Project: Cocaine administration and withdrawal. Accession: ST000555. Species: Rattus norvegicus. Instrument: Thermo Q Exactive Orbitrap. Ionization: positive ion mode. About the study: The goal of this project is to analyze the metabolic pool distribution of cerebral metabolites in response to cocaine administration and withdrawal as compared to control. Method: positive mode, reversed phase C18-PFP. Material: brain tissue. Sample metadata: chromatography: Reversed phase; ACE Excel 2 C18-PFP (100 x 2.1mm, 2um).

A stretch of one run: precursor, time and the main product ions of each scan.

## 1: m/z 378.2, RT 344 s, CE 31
mz = 378.2 y = 4
mz = 362.5 y = 3
mz = 360.9 y = 100
mz = 359.1 y = 4
mz = 347.2 y = 9
mz = 346.3 y = 10
mz = 345.1 y = 5
mz = 335.3 y = 2
mz = 333.3 y = 3
mz = 308.3 y = 2
mz = 289.0 y = 24
mz = 261.3 y = 8
mz = 224.8 y = 7
mz = 216.7 y = 15
mz = 215.7 y = 4
mz = 189.3 y = 2
mz = 180.9 y = 5
mz = 145.0 y = 15

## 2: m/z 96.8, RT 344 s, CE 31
mz = 79.2 y = 100
mz = 55.3 y = 87

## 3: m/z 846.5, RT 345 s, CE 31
mz = 829.6 y = 68
mz = 811.6 y = 14
mz = 603.6 y = 3
mz = 601.4 y = 73
mz = 577.5 y = 3
mz = 575.5 y = 68
mz = 573.5 y = 100
mz = 549.6 y = 98
mz = 549.0 y = 5
mz = 547.5 y = 61
mz = 319.4 y = 2
mz = 313.3 y = 2

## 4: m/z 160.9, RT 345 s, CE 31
mz = 144.1 y = 3
mz = 143.1 y = 13
mz = 142.2 y = 5
mz = 133.2 y = 4
mz = 132.1 y = 2
mz = 129.0 y = 100
mz = 128.0 y = 15
mz = 119.1 y = 2
mz = 118.2 y = 3
mz = 117.0 y = 9
mz = 115.1 y = 4
mz = 114.1 y = 2

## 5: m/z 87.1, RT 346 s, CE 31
mz = 87.2 y = 3
mz = 69.1 y = 59
mz = 57.2 y = 8
mz = 55.2 y = 100

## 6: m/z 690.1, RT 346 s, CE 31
mz = 672.6 y = 14
mz = 671.6 y = 100
mz = 670.8 y = 24
mz = 658.6 y = 41
mz = 657.5 y = 49
mz = 654.6 y = 12
mz = 644.3 y = 26
mz = 629.9 y = 19
mz = 629.0 y = 13
mz = 627.9 y = 11
mz = 603.8 y = 12
mz = 602.7 y = 29
mz = 546.3 y = 18
mz = 545.4 y = 24
mz = 406.7 y = 14
mz = 361.3 y = 13
mz = 354.7 y = 12
mz = 319.4 y = 12

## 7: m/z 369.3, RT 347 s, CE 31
mz = 287.2 y = 55
mz = 273.2 y = 34
mz = 259.2 y = 55
mz = 257.3 y = 61
mz = 247.3 y = 27
mz = 243.2 y = 100
mz = 233.2 y = 62
mz = 229.3 y = 32
mz = 219.3 y = 24
mz = 217.3 y = 29
mz = 215.2 y = 41
mz = 203.2 y = 55
mz = 189.2 y = 55
mz = 175.2 y = 40
mz = 161.1 y = 81
mz = 149.2 y = 39
mz = 147.2 y = 47
mz = 135.1 y = 58

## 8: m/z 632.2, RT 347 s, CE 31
mz = 630.7 y = 22
mz = 617.0 y = 17
mz = 615.5 y = 29
mz = 614.6 y = 28
mz = 613.6 y = 55
mz = 612.7 y = 32
mz = 601.3 y = 13
mz = 599.4 y = 100
mz = 587.7 y = 10
mz = 585.0 y = 19
mz = 559.5 y = 10
mz = 557.7 y = 13
mz = 427.5 y = 11
mz = 395.4 y = 14
mz = 394.8 y = 10
mz = 393.3 y = 20
mz = 341.3 y = 17
mz = 264.2 y = 23

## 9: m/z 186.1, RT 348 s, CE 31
mz = 170.1 y = 5
mz = 169.0 y = 100
mz = 168.2 y = 50
mz = 167.1 y = 75
mz = 157.1 y = 12
mz = 154.1 y = 21
mz = 153.1 y = 52
mz = 151.0 y = 15
mz = 149.2 y = 9
mz = 141.1 y = 7
mz = 140.1 y = 10
mz = 139.0 y = 12
mz = 126.2 y = 9
mz = 125.0 y = 8
mz = 123.1 y = 21
mz = 111.1 y = 13
mz = 110.1 y = 78
mz = 109.5 y = 6

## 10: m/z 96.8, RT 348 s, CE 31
mz = 79.0 y = 44
mz = 69.1 y = 100
mz = 55.2 y = 75

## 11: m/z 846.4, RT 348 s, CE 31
mz = 829.7 y = 71
mz = 829.0 y = 9
mz = 811.7 y = 15
mz = 603.6 y = 2
mz = 601.5 y = 72
mz = 577.5 y = 4
mz = 575.5 y = 79
mz = 573.4 y = 100
mz = 549.6 y = 99
mz = 548.8 y = 6
mz = 547.5 y = 58
mz = 313.3 y = 3
mz = 311.4 y = 3

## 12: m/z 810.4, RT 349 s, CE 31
mz = 793.1 y = 81
mz = 792.4 y = 14
mz = 749.4 y = 15
mz = 721.0 y = 17
mz = 719.9 y = 6
mz = 649.2 y = 17
mz = 648.6 y = 8
mz = 576.9 y = 29
mz = 552.3 y = 12
mz = 551.3 y = 5
mz = 535.5 y = 5
mz = 505.0 y = 43
mz = 504.1 y = 10
mz = 432.8 y = 49
mz = 432.1 y = 8
mz = 361.1 y = 20
mz = 360.5 y = 28
mz = 288.9 y = 100

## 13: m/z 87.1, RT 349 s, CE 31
mz = 87.2 y = 2
mz = 69.1 y = 55
mz = 57.1 y = 8
mz = 55.1 y = 100

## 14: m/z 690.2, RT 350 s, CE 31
mz = 674.7 y = 16
mz = 671.6 y = 91
mz = 670.5 y = 37
mz = 658.5 y = 30
mz = 657.4 y = 100
mz = 631.6 y = 17
mz = 630.8 y = 25
mz = 629.2 y = 24
mz = 627.3 y = 19
mz = 614.2 y = 14
mz = 604.7 y = 19
mz = 603.8 y = 32
mz = 602.6 y = 35
mz = 546.4 y = 17
mz = 545.5 y = 16
mz = 321.3 y = 41
mz = 320.3 y = 38
mz = 319.2 y = 39

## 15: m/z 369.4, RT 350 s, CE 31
mz = 287.2 y = 51
mz = 273.2 y = 37
mz = 259.2 y = 58
mz = 257.2 y = 55
mz = 247.2 y = 24
mz = 243.2 y = 100
mz = 233.2 y = 53
mz = 229.3 y = 34
mz = 219.2 y = 24
mz = 217.2 y = 28
mz = 215.2 y = 42
mz = 203.2 y = 56
mz = 189.3 y = 51
mz = 175.2 y = 41
mz = 161.1 y = 73
mz = 149.1 y = 39
mz = 147.2 y = 49
mz = 135.1 y = 52

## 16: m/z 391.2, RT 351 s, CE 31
mz = 391.3 y = 15
mz = 373.5 y = 17
mz = 372.5 y = 16
mz = 364.5 y = 8
mz = 363.0 y = 11
mz = 360.2 y = 10
mz = 358.9 y = 23
mz = 357.7 y = 7
mz = 350.8 y = 5
mz = 346.4 y = 11
mz = 345.2 y = 8
mz = 306.3 y = 7
mz = 305.1 y = 8
mz = 279.0 y = 32
mz = 260.5 y = 6
mz = 206.8 y = 5
mz = 167.1 y = 21
mz = 149.1 y = 100

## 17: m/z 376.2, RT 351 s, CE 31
mz = 359.0 y = 100

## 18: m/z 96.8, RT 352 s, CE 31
mz = 79.2 y = 57
mz = 69.1 y = 89
mz = 55.2 y = 100

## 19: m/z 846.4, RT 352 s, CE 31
mz = 829.6 y = 66
mz = 829.0 y = 7
mz = 811.6 y = 12
mz = 603.5 y = 2
mz = 601.4 y = 67
mz = 577.5 y = 3
mz = 575.5 y = 67
mz = 573.4 y = 95
mz = 549.4 y = 100
mz = 547.4 y = 54
mz = 313.3 y = 3

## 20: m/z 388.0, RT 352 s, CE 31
mz = 372.9 y = 15
mz = 371.3 y = 85
mz = 370.4 y = 90
mz = 369.4 y = 80
mz = 366.3 y = 16
mz = 360.2 y = 23
mz = 359.0 y = 100
mz = 357.1 y = 25
mz = 356.3 y = 32
mz = 355.1 y = 75
mz = 345.2 y = 25
mz = 342.1 y = 22
mz = 341.2 y = 47
mz = 337.4 y = 17
mz = 327.1 y = 43
mz = 296.5 y = 35
mz = 253.9 y = 17
mz = 172.0 y = 23

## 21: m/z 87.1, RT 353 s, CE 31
mz = 69.1 y = 54
mz = 57.1 y = 8
mz = 55.1 y = 100

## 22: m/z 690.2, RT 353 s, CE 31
mz = 674.7 y = 22
mz = 671.8 y = 43
mz = 671.0 y = 100
mz = 660.8 y = 28
mz = 659.0 y = 74
mz = 657.5 y = 49
mz = 656.8 y = 28
mz = 647.7 y = 17
mz = 639.6 y = 20
mz = 630.7 y = 28
mz = 614.7 y = 26
mz = 603.0 y = 21
mz = 602.3 y = 34
mz = 545.0 y = 26
mz = 384.4 y = 25
mz = 327.4 y = 20
mz = 321.1 y = 17
mz = 320.2 y = 36

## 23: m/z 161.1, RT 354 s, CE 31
mz = 143.1 y = 3
mz = 129.0 y = 100
mz = 117.1 y = 3

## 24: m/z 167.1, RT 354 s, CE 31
mz = 152.9 y = 2
mz = 135.0 y = 100

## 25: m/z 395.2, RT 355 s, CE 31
mz = 264.9 y = 18
mz = 264.1 y = 4
mz = 153.2 y = 100

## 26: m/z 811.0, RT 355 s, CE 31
mz = 417.3 y = 100

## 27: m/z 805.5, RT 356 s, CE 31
mz = 803.7 y = 33
mz = 788.7 y = 54
mz = 787.7 y = 34
mz = 785.8 y = 49
mz = 775.8 y = 57
mz = 762.3 y = 34
mz = 759.5 y = 37
mz = 745.7 y = 48
mz = 745.1 y = 52
mz = 743.6 y = 87
mz = 739.8 y = 41
mz = 737.1 y = 41
mz = 732.0 y = 100
mz = 709.2 y = 45
mz = 683.7 y = 34
mz = 648.4 y = 38
mz = 644.8 y = 54
mz = 341.5 y = 45

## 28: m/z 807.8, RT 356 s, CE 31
mz = 808.0 y = 30
mz = 791.1 y = 33
mz = 790.3 y = 100
mz = 788.4 y = 56
mz = 775.6 y = 52
mz = 763.2 y = 24
mz = 749.6 y = 33
mz = 746.7 y = 27
mz = 739.3 y = 24
mz = 734.5 y = 24
mz = 697.5 y = 47
mz = 673.4 y = 46
mz = 663.3 y = 25
mz = 611.9 y = 24
mz = 610.4 y = 56
mz = 609.3 y = 30
mz = 551.0 y = 24
mz = 423.4 y = 24

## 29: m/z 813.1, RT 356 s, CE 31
mz = 418.3 y = 14
mz = 417.3 y = 100

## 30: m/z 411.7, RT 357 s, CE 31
mz = 402.5 y = 53
mz = 400.8 y = 86
mz = 395.5 y = 65
mz = 391.5 y = 60
mz = 384.8 y = 92
mz = 383.0 y = 60
mz = 380.9 y = 100
mz = 379.3 y = 98
mz = 369.1 y = 86
mz = 366.6 y = 50
mz = 356.7 y = 59
mz = 355.3 y = 67
mz = 353.2 y = 55
mz = 351.0 y = 66
mz = 335.4 y = 51
mz = 323.3 y = 61
mz = 320.6 y = 91
mz = 218.2 y = 68

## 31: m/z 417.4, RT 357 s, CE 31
mz = 361.1 y = 4
mz = 306.2 y = 10
mz = 305.3 y = 100
mz = 275.3 y = 2
mz = 209.0 y = 4
mz = 175.1 y = 10

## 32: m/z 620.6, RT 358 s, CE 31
mz = 579.3 y = 9
mz = 578.3 y = 15
mz = 577.3 y = 43
mz = 497.2 y = 6
mz = 467.2 y = 6
mz = 465.1 y = 13
mz = 461.1 y = 5
mz = 423.9 y = 39
mz = 423.1 y = 100
mz = 422.1 y = 60
mz = 367.2 y = 44
mz = 366.2 y = 19
mz = 353.1 y = 5
mz = 323.0 y = 8
mz = 311.2 y = 17
mz = 310.4 y = 6
mz = 225.0 y = 13
mz = 211.0 y = 6

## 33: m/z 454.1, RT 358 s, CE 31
mz = 436.4 y = 31
mz = 435.3 y = 29
mz = 432.9 y = 11
mz = 425.2 y = 17
mz = 424.4 y = 12
mz = 423.1 y = 20
mz = 422.2 y = 22
mz = 421.2 y = 100
mz = 411.0 y = 10
mz = 408.8 y = 38
mz = 408.2 y = 13
mz = 406.8 y = 17
mz = 403.3 y = 13
mz = 379.1 y = 12
mz = 365.0 y = 13
mz = 363.8 y = 65
mz = 341.5 y = 9
mz = 303.3 y = 11

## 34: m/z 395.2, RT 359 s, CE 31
mz = 264.8 y = 23
mz = 264.0 y = 4
mz = 153.1 y = 100

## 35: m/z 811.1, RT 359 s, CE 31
mz = 417.3 y = 100
mz = 416.3 y = 11

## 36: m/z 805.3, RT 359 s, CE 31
mz = 796.3 y = 17
mz = 786.8 y = 33
mz = 785.5 y = 34
mz = 775.7 y = 20
mz = 774.8 y = 21
mz = 773.7 y = 45
mz = 772.8 y = 35
mz = 771.5 y = 100
mz = 769.1 y = 17
mz = 767.5 y = 18
mz = 759.3 y = 28
mz = 758.2 y = 28
mz = 756.9 y = 26
mz = 743.8 y = 27
mz = 650.0 y = 26
mz = 647.4 y = 24
mz = 646.4 y = 17
mz = 547.4 y = 21

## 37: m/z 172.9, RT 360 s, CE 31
mz = 141.0 y = 100

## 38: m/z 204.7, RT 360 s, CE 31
mz = 187.1 y = 24
mz = 186.1 y = 4
mz = 179.0 y = 22
mz = 177.0 y = 5
mz = 173.0 y = 12
mz = 172.0 y = 4
mz = 170.1 y = 7
mz = 169.4 y = 4
mz = 163.1 y = 3
mz = 161.0 y = 100
mz = 160.0 y = 5
mz = 159.0 y = 10
mz = 158.1 y = 3
mz = 157.2 y = 2
mz = 149.0 y = 3

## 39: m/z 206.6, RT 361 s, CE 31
mz = 195.0 y = 16
mz = 192.9 y = 12
mz = 192.0 y = 8
mz = 191.1 y = 11
mz = 189.1 y = 46
mz = 188.2 y = 20
mz = 179.1 y = 44
mz = 178.1 y = 10
mz = 177.0 y = 50
mz = 175.0 y = 100
mz = 174.0 y = 79
mz = 165.1 y = 10
mz = 163.0 y = 79
mz = 162.0 y = 25
mz = 161.1 y = 39
mz = 160.2 y = 11
mz = 151.1 y = 12
mz = 149.1 y = 10

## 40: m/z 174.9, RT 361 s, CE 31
mz = 142.9 y = 100

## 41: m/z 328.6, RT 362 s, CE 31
mz = 314.5 y = 10
mz = 313.7 y = 2
mz = 296.8 y = 100
mz = 296.0 y = 18
mz = 294.8 y = 2

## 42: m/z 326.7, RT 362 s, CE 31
mz = 312.7 y = 6
mz = 312.1 y = 2
mz = 294.7 y = 100

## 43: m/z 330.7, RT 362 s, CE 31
mz = 316.6 y = 8
mz = 315.7 y = 5
mz = 298.8 y = 100
mz = 297.7 y = 29

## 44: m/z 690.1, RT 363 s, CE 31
mz = 672.5 y = 27
mz = 671.7 y = 49
mz = 670.8 y = 69
mz = 662.5 y = 21
mz = 661.1 y = 24
mz = 660.4 y = 22
mz = 658.4 y = 48
mz = 657.5 y = 100
mz = 656.6 y = 40
mz = 647.0 y = 22
mz = 645.4 y = 23
mz = 644.5 y = 21
mz = 643.5 y = 36
mz = 642.5 y = 49
mz = 630.9 y = 37
mz = 617.6 y = 55
mz = 614.4 y = 24
mz = 545.3 y = 30

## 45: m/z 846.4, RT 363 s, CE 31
mz = 829.7 y = 65
mz = 829.0 y = 7
mz = 811.6 y = 13
mz = 601.5 y = 63
mz = 577.5 y = 4
mz = 575.4 y = 64
mz = 573.5 y = 97
mz = 572.9 y = 6
mz = 549.4 y = 100
mz = 547.5 y = 44
mz = 313.4 y = 3
mz = 311.2 y = 2
mz = 285.4 y = 2
mz = 263.3 y = 2

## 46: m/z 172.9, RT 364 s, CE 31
mz = 140.9 y = 100

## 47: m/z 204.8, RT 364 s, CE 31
mz = 188.0 y = 3
mz = 187.1 y = 30
mz = 186.1 y = 7
mz = 179.0 y = 27
mz = 177.1 y = 6
mz = 176.2 y = 3
mz = 173.1 y = 5
mz = 172.0 y = 5
mz = 170.1 y = 5
mz = 169.4 y = 3
mz = 163.0 y = 3
mz = 162.1 y = 2
mz = 161.0 y = 100
mz = 160.2 y = 9
mz = 159.0 y = 11
mz = 158.2 y = 5
mz = 157.2 y = 2
mz = 149.1 y = 5

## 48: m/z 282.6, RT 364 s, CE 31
mz = 269.0 y = 12
mz = 268.0 y = 14
mz = 267.0 y = 18
mz = 266.0 y = 17
mz = 265.0 y = 100
mz = 264.3 y = 26
mz = 255.0 y = 15
mz = 253.0 y = 13
mz = 251.0 y = 100
mz = 249.9 y = 54
mz = 247.2 y = 13
mz = 239.0 y = 33
mz = 238.0 y = 21
mz = 237.0 y = 34
mz = 236.0 y = 20
mz = 223.1 y = 26
mz = 177.0 y = 12
mz = 153.2 y = 18

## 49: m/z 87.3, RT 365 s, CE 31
mz = 69.1 y = 60
mz = 57.1 y = 9
mz = 55.1 y = 100

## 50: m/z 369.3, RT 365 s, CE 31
mz = 287.3 y = 55
mz = 273.2 y = 34
mz = 259.3 y = 56
mz = 257.2 y = 58
mz = 243.1 y = 100
mz = 233.3 y = 63
mz = 229.2 y = 27
mz = 219.2 y = 26
mz = 217.2 y = 25
mz = 215.3 y = 48
mz = 203.2 y = 51
mz = 189.1 y = 56
mz = 175.1 y = 39
mz = 163.2 y = 24
mz = 161.1 y = 81
mz = 149.3 y = 30
mz = 147.2 y = 51
mz = 135.2 y = 60

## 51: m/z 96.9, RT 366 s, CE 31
mz = 79.1 y = 100
mz = 69.3 y = 48
mz = 55.2 y = 78

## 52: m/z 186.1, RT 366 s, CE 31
mz = 169.1 y = 100
mz = 168.2 y = 39
mz = 167.0 y = 53
mz = 157.1 y = 8
mz = 154.0 y = 17
mz = 153.0 y = 24
mz = 151.1 y = 15
mz = 149.1 y = 6
mz = 143.1 y = 5
mz = 142.1 y = 7
mz = 141.1 y = 8
mz = 140.2 y = 5
mz = 139.1 y = 8
mz = 126.1 y = 8
mz = 125.1 y = 5
mz = 123.2 y = 25
mz = 111.1 y = 8
mz = 110.1 y = 48

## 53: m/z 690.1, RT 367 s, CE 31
mz = 673.9 y = 15
mz = 672.8 y = 49
mz = 671.5 y = 100
mz = 667.4 y = 16
mz = 663.1 y = 19
mz = 658.9 y = 34
mz = 657.6 y = 44
mz = 656.8 y = 19
mz = 645.5 y = 16
mz = 644.1 y = 19
mz = 642.9 y = 23
mz = 632.0 y = 15
mz = 628.5 y = 15
mz = 615.4 y = 13
mz = 545.5 y = 14
mz = 423.6 y = 16
mz = 421.9 y = 27
mz = 404.1 y = 14

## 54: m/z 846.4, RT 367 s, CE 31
mz = 829.5 y = 64
mz = 811.7 y = 12
mz = 601.5 y = 54
mz = 577.6 y = 3
mz = 575.5 y = 51
mz = 573.5 y = 94
mz = 549.5 y = 100
mz = 547.5 y = 41
mz = 313.3 y = 3

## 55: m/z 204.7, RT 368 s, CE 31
mz = 187.9 y = 3
mz = 187.1 y = 45
mz = 186.2 y = 22
mz = 179.0 y = 24
mz = 177.1 y = 6
mz = 176.1 y = 3
mz = 175.1 y = 3
mz = 173.1 y = 5
mz = 172.0 y = 9
mz = 170.1 y = 11
mz = 169.3 y = 4
mz = 163.3 y = 3
mz = 162.1 y = 2
mz = 161.0 y = 100
mz = 160.1 y = 10
mz = 159.0 y = 9
mz = 158.1 y = 6
mz = 149.2 y = 3

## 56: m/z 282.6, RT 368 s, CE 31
mz = 282.4 y = 10
mz = 268.8 y = 12
mz = 266.0 y = 20
mz = 265.1 y = 100
mz = 264.3 y = 45
mz = 255.1 y = 19
mz = 252.9 y = 16
mz = 251.0 y = 99
mz = 250.1 y = 65
mz = 247.1 y = 27
mz = 239.0 y = 23
mz = 237.0 y = 42
mz = 236.1 y = 20
mz = 225.1 y = 12
mz = 223.2 y = 16
mz = 222.5 y = 11
mz = 177.0 y = 13
mz = 153.0 y = 71

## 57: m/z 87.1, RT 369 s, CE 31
mz = 69.1 y = 60
mz = 57.1 y = 10
mz = 55.1 y = 100

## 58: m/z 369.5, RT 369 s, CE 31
mz = 313.3 y = 24
mz = 287.2 y = 57
mz = 273.4 y = 33
mz = 259.2 y = 55
mz = 257.2 y = 57
mz = 243.2 y = 100
mz = 233.2 y = 62
mz = 229.2 y = 31
mz = 219.3 y = 24
mz = 217.2 y = 29
mz = 215.2 y = 53
mz = 203.2 y = 65
mz = 189.2 y = 48
mz = 175.1 y = 36
mz = 161.1 y = 86
mz = 149.1 y = 32
mz = 147.2 y = 45
mz = 135.2 y = 60

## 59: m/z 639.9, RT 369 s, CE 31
mz = 640.2 y = 44
mz = 629.1 y = 28
mz = 626.0 y = 24
mz = 625.0 y = 33
mz = 623.7 y = 29
mz = 622.5 y = 27
mz = 621.5 y = 100
mz = 619.4 y = 32
mz = 609.4 y = 34
mz = 607.4 y = 54
mz = 606.2 y = 45
mz = 603.5 y = 26
mz = 596.5 y = 24
mz = 593.8 y = 36
mz = 592.9 y = 32
mz = 578.5 y = 70
mz = 556.4 y = 23
mz = 355.1 y = 24

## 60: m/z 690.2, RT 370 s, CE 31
mz = 672.9 y = 14
mz = 671.9 y = 20
mz = 671.2 y = 43
mz = 670.0 y = 8
mz = 667.5 y = 7
mz = 666.7 y = 8
mz = 662.7 y = 18
mz = 658.6 y = 18
mz = 657.5 y = 25
mz = 656.6 y = 10
mz = 644.4 y = 7
mz = 639.4 y = 14
mz = 628.5 y = 8
mz = 613.8 y = 8
mz = 604.6 y = 15
mz = 549.6 y = 18
mz = 548.5 y = 100
mz = 545.3 y = 7
